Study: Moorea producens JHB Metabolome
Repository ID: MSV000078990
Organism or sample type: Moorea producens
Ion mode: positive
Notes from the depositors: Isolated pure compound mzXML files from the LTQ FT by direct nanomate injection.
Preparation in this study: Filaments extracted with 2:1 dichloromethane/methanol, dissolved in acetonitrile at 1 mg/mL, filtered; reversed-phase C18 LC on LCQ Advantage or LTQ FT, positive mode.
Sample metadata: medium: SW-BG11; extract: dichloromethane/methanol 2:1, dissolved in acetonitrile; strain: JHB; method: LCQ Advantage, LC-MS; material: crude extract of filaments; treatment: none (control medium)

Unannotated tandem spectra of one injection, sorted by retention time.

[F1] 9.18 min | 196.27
```text
138.029|1000
138.890|269
182.096|38
```

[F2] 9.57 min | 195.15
```text
138.099|1000
139.028|117
151.195|110
```

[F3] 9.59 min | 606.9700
```text
182.075|138
200.152|428
201.100|252
361.892|54
372.249|232
388.043|62
405.693|1000
525.211|739
537.268|38
547.352|137
548.589|167
561.258|88
563.034|526
570.625|74
```

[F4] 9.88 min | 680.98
```text
198.133|40
395.027|36
408.005|113
421.514|76
423.905|41
467.794|70
519.076|46
559.104|81
577.174|47
603.015|61
619.890|430
620.962|1000
634.135|83
639.019|82
```

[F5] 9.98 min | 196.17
```text
109.950|33
138.120|1000
139.046|180
```

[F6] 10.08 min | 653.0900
```text
199.882|108
211.981|394
380.727|169
387.831|374
400.082|102
406.071|302
410.680|231
411.885|62
416.393|78
421.774|81
428.893|193
436.091|675
442.181|244
526.314|155
534.261|267
573.235|89
592.465|66
594.969|804
598.922|285
609.058|510
616.834|1000
```

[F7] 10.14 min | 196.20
```text
138.030|1000
138.908|405
151.042|60
178.978|59
181.230|91
```

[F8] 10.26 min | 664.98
```text
206.879|80
217.745|64
370.079|298
405.924|244
420.697|59
423.113|77
506.964|108
510.740|35
524.997|74
538.200|120
543.064|140
566.663|118
596.692|109
605.062|1000
622.879|85
629.078|124
636.625|77
646.818|85
```

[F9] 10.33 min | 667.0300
```text
219.873|122
224.890|98
370.035|106
371.984|61
406.020|128
407.990|811
424.784|63
431.794|148
468.035|267
489.227|141
493.820|99
495.557|35
530.917|128
549.337|135
563.288|59
584.897|120
588.939|139
605.985|287
606.927|1000
608.633|34
628.780|32
630.577|117
635.125|124
639.420|41
649.071|246
```

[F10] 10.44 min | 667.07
```text
218.019|218
224.060|225
225.064|55
304.893|96
362.896|43
370.073|100
372.058|47
377.465|37
408.053|105
412.121|34
421.018|41
426.127|45
458.028|79
467.809|110
494.001|399
532.580|105
548.801|155
549.724|145
563.101|191
571.088|48
584.799|304
587.641|101
589.107|140
598.418|80
607.018|1000
624.977|53
631.074|41
634.104|51
```

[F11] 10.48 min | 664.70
```text
217.810|340
224.122|406
405.881|230
416.434|87
421.159|179
517.432|345
549.160|323
604.589|265
605.204|1000
606.783|156
620.991|53
623.055|450
```

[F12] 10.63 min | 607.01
```text
182.009|205
182.890|74
183.959|142
199.950|235
369.938|79
372.063|139
387.853|144
405.926|150
407.883|99
423.909|749
509.154|46
545.040|207
553.053|267
570.855|40
588.989|1000
```

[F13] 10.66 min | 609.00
```text
182.034|59
184.008|158
199.984|255
220.165|30
320.869|46
369.994|37
371.994|70
388.031|49
390.028|47
407.384|34
407.990|134
409.865|110
423.746|35
425.879|463
509.017|42
511.052|61
547.016|174
553.004|70
554.921|53
571.030|70
573.042|37
590.280|106
590.947|1000
```

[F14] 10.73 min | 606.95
```text
182.105|191
183.127|66
183.902|273
200.082|149
218.906|73
369.977|339
387.932|274
405.972|172
407.760|219
423.851|603
508.989|123
538.469|49
545.027|104
552.911|132
571.163|90
589.011|1000
```

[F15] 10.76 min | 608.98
```text
182.153|140
183.816|126
200.019|335
202.076|39
321.059|170
365.057|153
376.846|174
387.844|56
389.928|61
407.404|151
408.998|41
409.914|73
411.176|69
423.818|118
425.499|139
426.118|47
547.168|96
555.045|79
565.099|124
570.833|57
573.213|138
590.957|1000
```

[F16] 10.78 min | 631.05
```text
306.143|45
593.092|688
594.328|129
595.045|1000
614.378|38
```

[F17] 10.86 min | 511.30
```text
230.218|35
270.160|31
271.058|49
414.183|1000
415.229|185
475.344|54
479.228|233
480.251|51
```

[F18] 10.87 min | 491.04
```text
207.907|260
208.963|134
392.094|223
393.025|1000
394.042|364
458.056|70
```

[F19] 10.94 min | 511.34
```text
230.123|42
270.013|34
270.918|60
347.296|63
414.158|1000
415.196|153
475.223|91
479.154|200
480.200|68
```

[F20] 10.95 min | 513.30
```text
270.280|81
270.911|60
348.217|69
414.196|48
415.232|539
416.204|1000
417.104|169
475.129|35
476.384|60
480.323|87
481.208|230
511.660|42
```

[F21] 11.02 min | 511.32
```text
270.725|50
347.251|60
414.168|1000
415.252|134
475.505|59
479.178|188
480.189|46
```

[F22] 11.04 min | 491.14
```text
207.958|222
208.970|31
229.174|35
356.244|71
357.243|36
392.050|81
393.131|434
394.084|1000
459.065|52
```

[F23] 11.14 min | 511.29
```text
229.883|65
348.099|30
348.779|49
394.332|104
414.116|1000
415.011|136
423.049|62
443.101|58
475.031|91
476.365|45
479.352|181
```

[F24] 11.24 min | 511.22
```text
230.214|73
241.282|75
270.820|46
346.988|119
414.149|1000
415.182|310
442.702|67
475.330|436
479.077|283
480.228|95
483.143|43
```

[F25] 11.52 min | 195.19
```text
137.927|1000
151.107|66
152.096|41
180.849|43
```

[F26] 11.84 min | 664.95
```text
370.062|103
380.882|90
400.883|133
406.098|198
468.227|48
550.678|53
568.794|41
587.014|32
596.724|58
604.866|1000
628.807|111
647.067|114
```

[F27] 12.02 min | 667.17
```text
369.997|147
408.089|285
449.991|32
482.729|48
570.682|63
581.911|139
588.841|140
607.037|1000
625.073|95
639.246|52
```

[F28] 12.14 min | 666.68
```text
242.147|57
405.943|131
407.896|133
467.070|73
467.909|232
505.031|86
563.014|145
579.870|55
598.688|178
606.061|212
606.994|1000
608.626|77
620.942|282
623.964|243
639.424|106
```

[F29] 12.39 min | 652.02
```text
182.175|42
219.879|97
241.828|34
369.975|62
406.960|39
407.907|329
408.832|111
410.023|55
431.763|47
467.850|136
511.061|40
511.929|31
546.811|56
547.738|36
554.083|52
554.993|51
590.919|1000
592.026|603
607.063|72
607.793|53
608.919|74
609.990|112
614.117|39
```

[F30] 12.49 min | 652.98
```text
219.943|118
248.719|127
371.952|170
376.207|139
408.321|146
410.108|262
432.853|181
451.801|60
470.538|157
510.151|239
527.043|280
585.086|189
592.172|1000
592.853|999
607.882|168
609.058|73
614.416|454
```

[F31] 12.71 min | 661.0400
```text
524.174|40
534.752|49
551.144|148
552.074|104
553.168|254
616.873|37
623.120|476
624.214|464
625.110|1000
632.051|55
```

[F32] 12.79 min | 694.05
```text
221.877|38
234.747|192
322.814|159
497.029|1000
639.146|79
654.969|224
```

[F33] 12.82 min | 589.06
```text
266.752|32
288.044|30
369.274|70
376.304|72
408.787|31
425.137|111
473.251|1000
478.535|52
492.003|950
509.232|81
553.191|99
557.093|268
```

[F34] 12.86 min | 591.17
```text
270.717|77
376.214|32
427.268|112
471.217|48
473.288|1000
474.269|147
493.150|90
494.012|916
509.403|67
555.044|54
559.067|235
```

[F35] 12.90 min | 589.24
```text
270.123|31
287.967|55
369.216|46
376.203|66
425.273|81
471.208|44
473.291|1000
492.018|917
509.124|69
553.202|109
556.998|213
```

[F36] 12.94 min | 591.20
```text
357.246|33
369.092|38
376.258|69
427.268|92
473.316|1000
474.385|117
475.320|82
493.211|99
494.072|812
509.258|59
555.043|50
559.053|200
```

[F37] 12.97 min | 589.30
```text
266.211|38
271.331|32
336.240|32
357.181|45
376.155|47
425.052|67
471.189|150
473.295|826
492.019|1000
493.246|32
508.986|57
552.818|50
556.938|89
```

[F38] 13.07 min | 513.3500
```text
230.133|39
270.831|134
272.022|47
348.242|37
349.423|55
369.725|34
416.183|1000
417.221|209
477.329|70
478.284|38
481.282|407
482.252|66
```

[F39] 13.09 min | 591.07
```text
183.998|655
184.945|101
270.221|47
371.884|321
389.944|45
407.907|1000
473.200|314
494.018|243
546.955|71
554.982|504
559.032|70
573.178|36
```

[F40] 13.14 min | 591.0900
```text
166.096|50
183.969|631
188.955|30
191.037|48
258.176|47
270.790|89
273.039|33
308.965|40
322.962|54
366.176|38
371.949|518
407.940|1000
427.060|32
473.127|345
475.465|34
493.084|46
494.012|371
510.673|40
531.028|51
553.590|51
555.000|388
559.038|125
```

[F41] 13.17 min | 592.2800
```text
184.081|159
184.830|208
202.199|155
256.880|116
258.151|63
325.798|92
368.085|287
372.305|105
373.110|176
376.081|183
385.293|250
394.849|46
402.186|326
408.098|181
408.933|174
427.976|116
473.095|243
474.262|972
493.942|243
495.227|1000
496.080|37
523.922|277
554.240|151
555.751|40
559.966|53
```

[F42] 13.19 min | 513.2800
```text
208.759|78
349.233|86
350.800|83
416.008|1000
417.082|277
432.010|81
441.217|62
445.160|161
481.196|487
```

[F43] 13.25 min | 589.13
```text
208.052|156
234.067|143
246.126|62
256.817|55
270.169|64
288.307|146
369.256|88
411.348|157
425.322|433
459.241|261
471.171|374
473.254|616
492.117|1000
520.478|224
553.287|95
557.453|50
```

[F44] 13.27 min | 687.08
```text
364.870|43
417.655|104
533.787|35
618.330|41
649.925|161
651.008|1000
675.021|65
```

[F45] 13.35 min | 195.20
```text
137.920|1000
138.720|390
175.555|42
178.432|133
```

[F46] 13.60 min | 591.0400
```text
229.812|187
270.250|113
309.332|93
372.076|153
409.492|117
416.079|63
424.349|108
427.339|34
473.087|258
493.988|1000
511.117|119
533.072|96
554.393|157
558.168|73
563.278|208
```

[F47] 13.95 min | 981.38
```text
379.339|176
447.090|97
561.389|113
588.575|324
608.232|167
610.306|1000
611.556|64
774.074|212
777.508|118
845.668|170
```

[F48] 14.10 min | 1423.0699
```text
654.215|199
825.486|183
858.073|134
866.974|248
879.575|283
946.224|202
1005.263|400
1022.060|56
1023.225|195
1024.346|503
1077.932|467
1079.071|269
1082.171|348
1090.018|79
1129.982|377
1151.039|251
1157.776|103
1161.652|203
1189.759|1000
1192.440|259
1218.952|512
1269.110|109
1289.815|799
1291.039|514
```

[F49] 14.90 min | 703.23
```text
543.307|91
585.271|239
625.485|32
644.211|1000
671.216|623
675.214|125
688.186|40
```

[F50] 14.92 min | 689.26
```text
287.175|35
535.546|31
571.296|709
602.217|263
603.239|63
619.957|42
628.311|62
629.276|281
630.285|1000
650.906|270
652.983|529
657.143|423
661.125|68
```

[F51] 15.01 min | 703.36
```text
362.274|68
430.475|77
498.125|31
511.125|36
542.988|74
565.377|33
566.713|71
585.176|308
586.075|131
610.922|71
629.212|35
643.329|42
644.169|1000
645.083|180
647.015|40
665.198|85
670.305|62
671.209|969
672.234|177
675.241|92
```
